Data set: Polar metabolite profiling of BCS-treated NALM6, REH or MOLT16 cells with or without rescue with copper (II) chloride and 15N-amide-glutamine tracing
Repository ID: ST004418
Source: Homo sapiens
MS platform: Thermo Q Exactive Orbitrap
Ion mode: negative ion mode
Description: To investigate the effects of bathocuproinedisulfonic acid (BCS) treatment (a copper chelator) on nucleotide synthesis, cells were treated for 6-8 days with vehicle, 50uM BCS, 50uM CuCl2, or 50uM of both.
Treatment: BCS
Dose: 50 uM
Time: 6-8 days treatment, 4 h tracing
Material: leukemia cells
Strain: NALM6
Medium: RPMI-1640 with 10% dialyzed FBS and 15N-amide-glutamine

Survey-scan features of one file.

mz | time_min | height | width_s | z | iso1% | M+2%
107.038 | 0.16 | 4.5e5 | 5 | - | - | -
106.042 | 0.19 | 1.8e6 | 5 | 1 | 6 | -
132.058 | 0.19 | 8.1e5 | 6 | - | - | -
148.053 | 0.19 | 4.7e5 | 6 | - | - | -
145.054 | 0.19 | 4.6e5 | 5 | - | - | -
120.058 | 0.19 | 4.5e5 | 6 | - | - | -
171.069 | 0.19 | 4.4e5 | 6 | - | - | -
130.043 | 0.19 | 4.3e5 | 6 | - | - | -
121.054 | 0.19 | 4.1e5 | 6 | - | - | -
163.064 | 0.19 | 3.8e5 | 6 | - | - | -
157.053 | 0.19 | 3.4e5 | 6 | - | - | -
134.038 | 0.19 | 3.1e5 | 6 | - | - | -
136.053 | 0.19 | 2.9e5 | 6 | - | - | -
133.054 | 0.19 | 2.8e5 | 6 | - | - | -
118.043 | 0.19 | 2.7e5 | 6 | - | - | -
175.064 | 0.19 | 2.5e5 | 6 | - | - | -
159.069 | 0.19 | 2.5e5 | 6 | - | - | -
147.069 | 0.19 | 2.5e5 | 6 | - | - | -
131.038 | 0.19 | 2.5e5 | 5 | - | - | -
150.069 | 0.19 | 2.3e5 | 6 | - | - | -
162.069 | 0.19 | 2.2e5 | 6 | - | - | -
135.069 | 0.19 | 2.1e5 | 6 | - | - | -
189.080 | 0.19 | 2.0e5 | 6 | - | - | -
144.058 | 0.19 | 1.9e5 | 6 | - | - | -
177.080 | 0.19 | 1.9e5 | 6 | - | - | -
146.074 | 0.19 | 1.8e5 | 6 | - | - | -
122.038 | 0.19 | 1.8e5 | 6 | - | - | -
186.080 | 0.19 | 1.7e5 | 6 | - | - | -
198.080 | 0.19 | 1.6e5 | 6 | - | - | -
166.056 | 0.55 | 3.8e5 | 22 | - | - | -
121.054 | 0.55 | 3.3e5 | 12 | - | - | -
133.054 | 0.55 | 2.3e5 | 12 | - | - | -
135.069 | 0.55 | 2.2e5 | 6 | - | - | -
132.058 | 0.75 | 6.9e5 | 8 | - | - | -
163.064 | 0.75 | 3.8e5 | 6 | - | - | -
121.054 | 0.75 | 3.8e5 | 8 | - | - | -
148.053 | 0.75 | 3.8e5 | 8 | - | - | -
171.069 | 0.75 | 3.6e5 | 8 | - | - | -
145.054 | 0.75 | 3.5e5 | 8 | - | - | -
157.053 | 0.75 | 2.6e5 | 8 | - | - | -
133.054 | 0.75 | 2.6e5 | 8 | - | - | -
175.064 | 0.75 | 2.4e5 | 6 | - | - | -
147.069 | 0.75 | 2.2e5 | 8 | - | - | -
159.069 | 0.75 | 2.2e5 | 8 | - | - | -
162.069 | 0.75 | 2.1e5 | 8 | - | - | -
107.038 | 0.75 | 2.0e5 | 6 | - | - | -
135.069 | 0.75 | 1.9e5 | 5 | - | - | -
177.080 | 0.75 | 1.7e5 | 8 | - | - | -
189.080 | 0.75 | 1.6e5 | 8 | - | - | -
106.042 | 1.08 | 1.9e6 | 6 | - | - | -
135.069 | 1.08 | 3.0e5 | 5 | - | - | -
111.058 | 1.08 | 2.0e5 | 52 | - | - | -
179.059 | 1.08 | 1.5e5 | 5 | - | - | -
255.101 | 1.10 | 2.2e5 | 3 | - | - | -
228.090 | 1.10 | 2.1e5 | 3 | - | - | -
225.091 | 1.10 | 2.0e5 | 3 | - | - | -
241.086 | 1.10 | 1.9e5 | 3 | - | - | -
257.117 | 1.10 | 1.6e5 | 3 | - | - | -
230.106 | 1.10 | 1.6e5 | 3 | - | - | -
243.101 | 1.10 | 1.6e5 | 3 | - | - | -
132.058 | 1.11 | 1.6e6 | 6 | - | - | -
145.054 | 1.11 | 9.9e5 | 5 | - | - | -
171.069 | 1.11 | 8.2e5 | 6 | - | - | -
121.054 | 1.11 | 7.8e5 | 5 | - | - | -
148.053 | 1.11 | 7.5e5 | 5 | - | - | -
159.069 | 1.11 | 7.1e5 | 6 | - | - | -
107.038 | 1.11 | 7.0e5 | 5 | - | - | -
131.038 | 1.11 | 6.4e5 | 5 | - | - | -
163.064 | 1.11 | 6.1e5 | 5 | - | - | -
133.054 | 1.11 | 6.0e5 | 6 | - | - | -
157.053 | 1.11 | 5.7e5 | 6 | - | - | -
130.043 | 1.11 | 5.7e5 | 6 | - | - | -
118.043 | 1.11 | 5.4e5 | 6 | - | - | -
134.038 | 1.11 | 4.8e5 | 6 | - | - | -
175.064 | 1.11 | 4.5e5 | 5 | - | - | -
136.053 | 1.11 | 4.4e5 | 6 | - | - | -
173.085 | 1.11 | 3.9e5 | 6 | - | - | -
147.069 | 1.11 | 3.8e5 | 6 | - | - | -
162.069 | 1.11 | 3.6e5 | 6 | - | - | -
189.080 | 1.11 | 3.4e5 | 6 | - | - | -
186.080 | 1.11 | 3.4e5 | 6 | - | - | -
177.080 | 1.11 | 3.3e5 | 6 | - | - | -
150.069 | 1.11 | 3.3e5 | 6 | - | - | -
122.038 | 1.11 | 3.1e5 | 6 | - | - | -
144.058 | 1.11 | 3.0e5 | 6 | - | - | -
198.080 | 1.11 | 2.7e5 | 5 | - | - | -
200.095 | 1.11 | 2.6e5 | 6 | - | - | -
187.064 | 1.11 | 2.6e5 | 6 | - | - | -
216.090 | 1.11 | 2.5e5 | 6 | - | - | -
202.075 | 1.11 | 2.5e5 | 5 | - | - | -
146.074 | 1.11 | 2.5e5 | 6 | - | - | -
214.074 | 1.11 | 2.3e5 | 5 | - | - | -
172.064 | 1.11 | 2.3e5 | 6 | - | - | -
160.053 | 1.11 | 2.3e5 | 6 | - | - | -
201.079 | 1.11 | 2.2e5 | 5 | - | - | -
185.084 | 1.11 | 2.1e5 | 6 | - | - | -
184.064 | 1.11 | 2.1e5 | 5 | - | - | -
210.080 | 1.11 | 2.0e5 | 6 | - | - | -
138.069 | 1.11 | 1.9e5 | 6 | - | - | -
149.048 | 1.11 | 1.9e5 | 5 | - | - | -
